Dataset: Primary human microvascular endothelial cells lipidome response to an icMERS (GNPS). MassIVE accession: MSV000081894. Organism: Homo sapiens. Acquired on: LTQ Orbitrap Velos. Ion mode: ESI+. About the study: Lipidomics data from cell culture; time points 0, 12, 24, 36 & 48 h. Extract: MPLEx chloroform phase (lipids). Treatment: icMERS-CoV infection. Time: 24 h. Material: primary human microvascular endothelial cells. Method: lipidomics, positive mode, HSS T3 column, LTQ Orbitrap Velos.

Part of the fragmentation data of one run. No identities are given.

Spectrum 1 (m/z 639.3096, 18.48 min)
583.2471 / 100, 527.1851 / 30, 582.2440 / 20, 639.3115 / 19, 526.1821 / 14, 369.1815 / 12, 611.3243 / 11, 394.0885 / 8, 395.0905 / 6

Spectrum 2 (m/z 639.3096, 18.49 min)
583.3261 / 100, 582.5309 / 27, 611.3829 / 20

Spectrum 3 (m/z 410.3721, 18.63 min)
392.2652 / 100, 352.3157 / 48, 393.2877 / 36, 130.0411 / 19, 369.2452 / 15, 210.2092 / 15, 374.3670 / 11, 350.4318 / 10, 365.2428 / 10, 354.3458 / 9, 288.2697 / 8, 211.2464 / 7, 353.3774 / 6, 322.3106 / 5, 364.2315 / 5, 227.2266 / 4, 368.4166 / 4, 140.1678 / 4

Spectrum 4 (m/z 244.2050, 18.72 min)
227.2180 / 100, 226.2204 / 87, 209.2589 / 12, 188.1743 / 11, 184.1944 / 7, 200.2037 / 5, 208.1515 / 5, 155.0871 / 4, 212.2069 / 4, 148.1943 / 4, 187.1842 / 4

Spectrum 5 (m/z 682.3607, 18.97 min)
637.3380 / 100, 665.4899 / 84, 255.2433 / 16, 664.5203 / 7, 673.7177 / 5

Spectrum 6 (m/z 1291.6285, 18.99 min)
1274.0272 / 100, 564.2206 / 58, 877.2211 / 53, 1136.9028 / 49, 1151.9209 / 48, 1247.7109 / 47, 872.7684 / 46, 897.6678 / 43, 695.5427 / 43, 1255.8326 / 37, 899.8324 / 37, 314.3323 / 34, 719.6172 / 32, 935.7581 / 31, 265.0352 / 30, 945.7580 / 30, 1088.6808 / 30, 910.0400 / 29, 1149.9551 / 28, 841.3481 / 27, 889.7803 / 25, 655.3723 / 22, 981.3228 / 22, 855.7583 / 20, 1008.6239 / 19, 518.5142 / 17, 940.5505 / 17, 1228.6809 / 15

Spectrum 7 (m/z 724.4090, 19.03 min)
706.4459 / 100, 707.6044 / 65, 689.4997 / 30, 715.9385 / 27, 573.5565 / 25, 539.4154 / 24, 694.9718 / 22, 171.1627 / 21, 688.4164 / 20, 638.4539 / 20, 661.5233 / 19, 692.4195 / 15, 637.3636 / 13, 485.3929 / 13, 309.2592 / 12, 652.5981 / 11, 633.4916 / 11, 666.6674 / 10, 665.8809 / 10, 364.4277 / 10, 583.3671 / 10, 675.5162 / 9, 598.9957 / 9, 424.3012 / 8, 690.6426 / 8, 605.7947 / 8, 408.3815 / 8, 617.4892 / 8

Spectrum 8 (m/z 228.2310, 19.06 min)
211.1528 / 100, 193.1690 / 81, 175.1959 / 43, 210.2161 / 21

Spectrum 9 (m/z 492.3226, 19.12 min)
475.3202 / 100, 474.4365 / 26, 436.2965 / 4

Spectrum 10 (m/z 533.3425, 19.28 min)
515.2838 / 100, 392.2865 / 62, 516.3449 / 41, 475.3702 / 28, 421.1835 / 23, 255.1777 / 22, 497.3962 / 18, 524.8736 / 18, 473.4203 / 14, 477.2635 / 12, 391.2837 / 12, 487.3522 / 12, 457.2859 / 11, 399.2619 / 8, 498.4088 / 7, 403.4080 / 7, 459.2932 / 7, 474.3643 / 7, 524.2115 / 7, 281.2726 / 7, 227.1436 / 6, 489.4737 / 6, 501.5163 / 5, 363.3701 / 4, 289.2321 / 4, 525.6345 / 4, 499.3758 / 4

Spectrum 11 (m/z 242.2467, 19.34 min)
207.1856 / 100, 225.1791 / 100, 224.1334 / 61, 189.1951 / 32, 200.1585 / 15, 111.1155 / 12, 206.2414 / 11, 201.2505 / 9, 215.2476 / 8, 155.2051 / 7, 196.2297 / 7, 152.0579 / 6, 169.1729 / 5, 187.1413 / 5, 184.1503 / 5, 186.1917 / 5

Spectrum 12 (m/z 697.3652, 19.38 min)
639.3364 / 100, 680.5539 / 22, 679.6979 / 17, 323.3799 / 14, 637.4821 / 13, 669.5249 / 11, 610.3085 / 9, 678.9747 / 8, 688.5656 / 5, 641.4572 / 5, 621.4250 / 5

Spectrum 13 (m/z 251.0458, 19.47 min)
233.2315 / 100, 123.0936 / 14, 193.1814 / 11, 177.1714 / 10, 153.1281 / 9, 149.1342 / 9, 151.1938 / 8, 191.1686 / 8, 209.1946 / 8, 109.0829 / 8, 175.0847 / 6, 125.1556 / 6, 215.2591 / 5, 195.1679 / 4

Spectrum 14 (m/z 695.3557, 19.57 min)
686.4451 / 100, 687.0659 / 38, 677.7481 / 24, 678.5931 / 19, 639.3903 / 11, 283.2658 / 9, 227.2122 / 9, 664.8813 / 8, 637.4937 / 8, 309.2871 / 7, 171.0595 / 6, 583.4614 / 6, 635.1564 / 5, 642.3782 / 4

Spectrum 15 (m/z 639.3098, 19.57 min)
583.2473 / 100, 527.1852 / 29, 582.2439 / 21, 639.3121 / 20, 611.3245 / 16, 369.1814 / 15, 526.1821 / 13, 394.0886 / 7, 395.0903 / 6, 393.0849 / 4

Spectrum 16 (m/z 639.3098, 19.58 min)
583.2238 / 100, 611.3538 / 23, 582.3411 / 21

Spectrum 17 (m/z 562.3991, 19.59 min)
553.8538 / 100, 544.5221 / 35, 283.2390 / 19, 352.3327 / 19, 545.4846 / 17, 554.4844 / 11, 543.4721 / 11, 527.3324 / 8, 476.4209 / 8, 353.4131 / 7, 531.8130 / 7, 532.4557 / 6, 504.4084 / 6, 450.3413 / 6, 475.4627 / 5, 526.5473 / 5, 517.4294 / 5, 499.4709 / 4, 433.3594 / 4, 123.1084 / 4, 501.4311 / 4

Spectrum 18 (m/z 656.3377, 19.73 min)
199.1324 / 100, 269.2464 / 29, 255.2312 / 22, 215.1279 / 19, 611.4203 / 10, 377.2619 / 10, 376.2574 / 8, 177.1110 / 8, 133.0855 / 7, 583.2439 / 6, 639.3184 / 6, 611.3350 / 5, 244.3075 / 5, 183.1092 / 4, 140.0027 / 4, 544.2042 / 4

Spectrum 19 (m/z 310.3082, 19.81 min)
293.2624 / 100, 275.2616 / 79, 151.1393 / 59, 165.1880 / 33, 191.1355 / 30, 109.1086 / 30, 123.0944 / 24, 95.0864 / 15, 233.1971 / 15, 255.2225 / 13, 179.1532 / 13, 279.3200 / 13, 205.1873 / 12, 111.1018 / 11, 97.0845 / 10, 267.2941 / 10, 251.2412 / 9, 135.0275 / 9, 177.2072 / 9, 125.0836 / 9, 169.1651 / 7, 193.2112 / 7, 241.1994 / 7, 227.2445 / 7, 249.2438 / 6, 167.1907 / 5, 235.2374 / 5, 219.2542 / 5

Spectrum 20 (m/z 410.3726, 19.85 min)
392.3964 / 100, 352.3532 / 52, 393.2986 / 33, 391.3195 / 13, 374.4008 / 12, 369.2311 / 8, 350.4069 / 8, 354.3417 / 7, 364.4213 / 7, 365.4290 / 7, 282.3439 / 6, 351.6872 / 5, 334.2723 / 4

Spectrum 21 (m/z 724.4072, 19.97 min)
707.5462 / 100, 715.8047 / 83, 706.6527 / 70, 661.4291 / 48, 637.3412 / 42, 638.4714 / 39, 689.4873 / 39, 694.6363 / 33, 705.8274 / 32, 539.5654 / 24, 497.4136 / 20, 665.8644 / 19, 364.4061 / 18, 687.8157 / 17, 693.9225 / 14, 672.0540 / 14, 666.5968 / 14, 662.7010 / 13, 712.9194 / 12, 688.6277 / 12, 679.4323 / 12, 664.5695 / 12, 690.7393 / 12, 295.2896 / 12, 283.3329 / 11, 580.4122 / 11, 460.3241 / 10, 623.5853 / 10

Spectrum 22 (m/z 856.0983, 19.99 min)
482.0585 / 100, 838.9125 / 55, 339.9642 / 31, 837.8158 / 18, 500.1074 / 17, 419.4672 / 17, 839.7069 / 10, 769.5896 / 5, 826.3341 / 5, 671.8542 / 4, 436.1134 / 4, 437.4924 / 4

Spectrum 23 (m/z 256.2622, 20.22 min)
238.2050 / 100, 200.2436 / 71, 239.2369 / 53, 214.1845 / 25, 196.1750 / 23, 186.1708 / 21, 199.2406 / 17, 137.1111 / 12, 158.1798 / 9, 203.2249 / 8, 172.2119 / 8, 185.1676 / 7, 83.0255 / 6, 210.2189 / 5, 213.1866 / 5, 174.1023 / 5

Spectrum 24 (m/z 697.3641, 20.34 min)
639.3132 / 100, 680.4927 / 20, 637.3423 / 14, 679.6358 / 13, 323.2798 / 10, 610.4300 / 8, 688.4467 / 7, 678.7880 / 5, 573.4429 / 5, 574.4943 / 4

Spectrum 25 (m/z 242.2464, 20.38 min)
225.2542 / 100, 207.1877 / 92, 189.1646 / 40, 200.2007 / 23, 206.2433 / 10, 186.2224 / 5, 183.2221 / 5, 210.2140 / 4

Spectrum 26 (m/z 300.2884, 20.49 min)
300.2913 / 100, 282.2784 / 42, 283.2622 / 40, 140.1431 / 9, 239.2359 / 6, 95.0850 / 4, 263.7323 / 4, 272.2947 / 4, 109.1004 / 3, 282.3152 / 3, 240.2674 / 2, 265.2474 / 2, 111.1160 / 2, 123.1164 / 2

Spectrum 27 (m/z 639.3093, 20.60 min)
583.2477 / 100, 527.1854 / 30, 582.2444 / 21, 639.3123 / 20, 526.1824 / 14, 369.1816 / 13, 611.3247 / 11, 394.0888 / 8, 395.0909 / 7, 393.0854 / 4

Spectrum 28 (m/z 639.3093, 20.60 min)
583.2789 / 100, 582.5793 / 34, 611.3456 / 22

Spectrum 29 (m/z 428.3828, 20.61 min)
325.3287 / 100, 372.2230 / 83, 309.2798 / 60, 375.4076 / 24, 366.1134 / 21, 163.1096 / 20, 320.2879 / 20, 255.1203 / 19, 277.8737 / 19, 278.7662 / 18, 123.1168 / 17, 286.1245 / 17, 148.8605 / 16, 194.8976 / 15

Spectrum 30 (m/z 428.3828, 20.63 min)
411.3858 / 100, 410.2602 / 71, 383.3348 / 36, 365.3084 / 29, 340.9929 / 27, 325.3777 / 18, 372.3343 / 18, 393.3239 / 17, 370.4062 / 12, 309.3029 / 10, 285.2239 / 9, 368.3123 / 9, 384.2761 / 9, 382.1184 / 9, 298.2458 / 8, 347.2886 / 7, 392.3758 / 7, 356.2675 / 6, 396.4573 / 6, 318.9830 / 6, 371.3225 / 6, 316.2579 / 5, 354.2796 / 5, 373.3484 / 4, 253.1600 / 4, 308.6903 / 4

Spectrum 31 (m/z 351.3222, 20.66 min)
333.3046 / 100, 239.1642 / 50, 335.3907 / 36, 295.1725 / 17, 315.3745 / 16, 334.2924 / 12, 123.1152 / 9, 149.1196 / 9, 293.2495 / 6, 127.1418 / 6, 291.3496 / 5

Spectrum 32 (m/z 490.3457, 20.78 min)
473.2929 / 100, 351.4027 / 68, 472.3599 / 54, 434.1790 / 47, 378.4057 / 42, 377.3344 / 14, 433.2273 / 14, 455.3186 / 14, 347.1409 / 13, 352.3028 / 9, 399.2102 / 7, 445.2612 / 6, 416.3065 / 6, 417.2417 / 6, 427.3420 / 5, 432.3615 / 5, 239.1700 / 4

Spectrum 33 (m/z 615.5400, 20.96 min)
503.4308 / 100, 476.4106 / 39, 502.4621 / 24, 460.4190 / 8, 475.4260 / 7, 504.4153 / 6, 598.4490 / 4

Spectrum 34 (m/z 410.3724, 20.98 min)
392.3399 / 100, 352.3022 / 60, 393.3743 / 30, 391.3486 / 18, 374.3116 / 12, 368.9090 / 10, 350.4049 / 8, 364.4511 / 8, 365.3492 / 6, 378.3730 / 6, 282.2632 / 6, 354.3969 / 6, 353.1750 / 5, 337.2812 / 5, 382.4478 / 5, 336.2118 / 5, 375.3267 / 4

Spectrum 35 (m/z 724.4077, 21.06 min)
707.4789 / 100, 706.5884 / 81, 661.4073 / 56, 715.7872 / 49, 689.5935 / 36, 539.4946 / 31, 637.3599 / 31, 705.7506 / 27, 675.4318 / 22, 666.6343 / 21, 638.3307 / 20, 690.6760 / 17, 364.2178 / 15, 648.5778 / 12, 692.7324 / 12, 309.2692 / 10, 612.3751 / 10, 448.0222 / 10, 594.4497 / 10, 354.2563 / 9, 647.5548 / 9, 582.3084 / 9, 615.4716 / 9, 440.5270 / 8, 691.9818 / 8, 678.7162 / 8, 649.6142 / 8, 668.5535 / 8

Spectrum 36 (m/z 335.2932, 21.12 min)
317.2671 / 100, 335.2903 / 53, 299.2580 / 21, 123.0912 / 11, 109.0774 / 10, 235.1708 / 9, 265.2376 / 9, 95.1309 / 9, 151.0874 / 8, 318.3094 / 8, 279.1732 / 8, 81.0816 / 7, 195.1461 / 7, 307.3390 / 7, 289.3172 / 7, 251.2438 / 7, 237.2061 / 7, 223.0757 / 7, 137.1456 / 6, 179.1299 / 6, 221.1984 / 6, 193.2155 / 6, 207.2134 / 6, 165.2137 / 6, 209.2505 / 5, 149.1480 / 4, 177.2021 / 4, 219.1906 / 4

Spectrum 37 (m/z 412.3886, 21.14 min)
394.3999 / 100, 395.3413 / 89, 352.3410 / 48, 376.3194 / 28, 370.2397 / 23, 238.9869 / 21, 354.3689 / 19, 377.3196 / 17, 227.0831 / 14, 366.3997 / 12, 159.0765 / 11, 356.1948 / 9, 268.8256 / 9, 141.1790 / 9, 367.4076 / 8, 283.1821 / 7, 365.4116 / 7, 331.2176 / 7, 324.2322 / 6, 355.2711 / 6, 255.2036 / 6, 99.1062 / 6, 383.4205 / 5, 204.2526 / 5, 155.1873 / 5, 270.1906 / 5, 257.1286 / 5, 290.2026 / 4

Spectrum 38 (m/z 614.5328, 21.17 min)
502.4851 / 100, 475.4490 / 30, 501.7505 / 15, 460.4478 / 11, 503.4355 / 8, 140.1067 / 5

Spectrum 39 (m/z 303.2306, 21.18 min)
201.1147 / 100, 303.2282 / 66, 285.2587 / 35, 219.0903 / 18, 233.2023 / 9, 257.2320 / 8, 177.1143 / 8, 191.2130 / 7, 149.0645 / 6, 247.0548 / 5

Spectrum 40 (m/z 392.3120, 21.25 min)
374.2970 / 100, 262.1671 / 74, 250.1425 / 33, 336.8950 / 30, 392.3119 / 21, 221.1542 / 18, 375.2487 / 12, 220.1830 / 9, 347.3378 / 9, 222.2012 / 7, 276.1925 / 6, 261.2429 / 6, 238.1072 / 5, 192.1426 / 5, 233.1712 / 5, 264.1882 / 5

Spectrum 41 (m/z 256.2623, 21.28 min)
200.1790 / 100, 214.1857 / 40, 239.2357 / 27, 196.1460 / 16, 221.2226 / 15, 203.2523 / 9, 186.2232 / 8, 88.0615 / 7, 172.1530 / 6, 195.0999 / 6, 137.1115 / 5, 199.1408 / 5, 185.1518 / 5

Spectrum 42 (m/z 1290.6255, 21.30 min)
1227.6238 / 100, 1162.8772 / 94, 1132.7161 / 90, 1274.1709 / 88, 1230.9347 / 87, 1272.4136 / 64, 989.9669 / 61, 972.1047 / 58, 1204.5604 / 47, 527.5084 / 47, 1065.6858 / 45, 815.6303 / 45, 925.4371 / 45, 1190.8931 / 41, 1221.0510 / 40, 742.4365 / 39, 1256.3342 / 39, 1037.9440 / 39, 1146.2926 / 38, 866.1876 / 35, 1030.3695 / 34, 1061.5635 / 33, 948.0267 / 33, 837.7569 / 33, 535.4045 / 32, 1081.7539 / 31, 343.1917 / 31, 1087.1172 / 30

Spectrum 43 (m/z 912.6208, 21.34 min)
895.6678 / 100, 309.2699 / 41, 895.0188 / 15, 538.1451 / 5, 852.6887 / 4

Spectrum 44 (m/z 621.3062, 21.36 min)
565.2869 / 100, 508.4573 / 43, 566.2877 / 21, 509.4344 / 12, 507.4469 / 10, 396.3236 / 10, 612.3165 / 7, 353.2001 / 6, 613.0241 / 6, 603.5117 / 5, 395.3694 / 5, 309.3257 / 5

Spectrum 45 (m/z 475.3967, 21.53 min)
475.3983 / 100, 419.1971 / 20, 363.1349 / 10, 401.1866 / 8, 363.2732 / 7, 345.1242 / 5, 321.2752 / 2, 460.3760 / 2, 307.0728 / 2

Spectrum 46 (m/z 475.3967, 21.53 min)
419.2051 / 100, 363.3058 / 32, 321.2790 / 9, 460.3784 / 8, 457.2776 / 5

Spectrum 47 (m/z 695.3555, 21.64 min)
686.7751 / 100, 678.5005 / 38, 677.4830 / 27, 639.3308 / 13, 283.2091 / 12, 284.3040 / 8, 311.3375 / 8, 583.4935 / 7, 308.2659 / 5, 635.5834 / 4

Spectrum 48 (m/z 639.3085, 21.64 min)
583.2472 / 100, 527.1851 / 31, 582.2438 / 20, 639.3118 / 20, 526.1824 / 13, 369.1814 / 10, 611.3245 / 9, 394.0882 / 8, 395.0905 / 7, 393.0847 / 4

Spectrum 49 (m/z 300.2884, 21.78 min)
300.2910 / 100, 283.2623 / 40, 282.2782 / 26, 140.1429 / 9, 239.2360 / 5, 263.7328 / 5, 282.3146 / 4, 272.2938 / 4, 95.0848 / 4, 270.2768 / 3, 109.1011 / 3, 271.7397 / 3, 123.1163 / 2, 239.9949 / 2, 97.1006 / 2

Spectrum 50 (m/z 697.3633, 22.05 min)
680.4553 / 100, 637.2721 / 81, 639.3797 / 80, 679.5385 / 61, 323.3087 / 45, 610.3212 / 29, 688.3617 / 21, 283.3366 / 21, 638.4664 / 17, 662.5280 / 14, 678.7125 / 14, 475.8078 / 12, 661.3156 / 11, 651.5568 / 10, 623.4128 / 10, 305.2634 / 10, 340.0308 / 8, 556.8916 / 7, 641.2365 / 7, 597.5570 / 7, 667.4012 / 7, 565.4504 / 7, 479.2821 / 6, 689.2524 / 6, 666.5925 / 6, 608.6893 / 6, 672.7178 / 6, 613.6371 / 6

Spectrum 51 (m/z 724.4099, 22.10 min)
707.4863 / 100, 706.5422 / 78, 715.7142 / 49, 638.3406 / 38, 661.4840 / 31, 666.4709 / 25, 689.5208 / 25, 675.4958 / 21, 688.5993 / 18, 539.4980 / 18, 665.5510 / 18, 364.2333 / 17, 637.4467 / 16, 705.4705 / 14, 615.2402 / 14, 233.1432 / 13, 543.2820 / 12, 679.7432 / 12, 283.2291 / 12, 309.3063 / 11, 583.6804 / 11, 690.5093 / 11, 653.5917 / 10, 523.1553 / 10, 668.4214 / 10, 241.8424 / 9, 680.4961 / 9, 532.4518 / 9
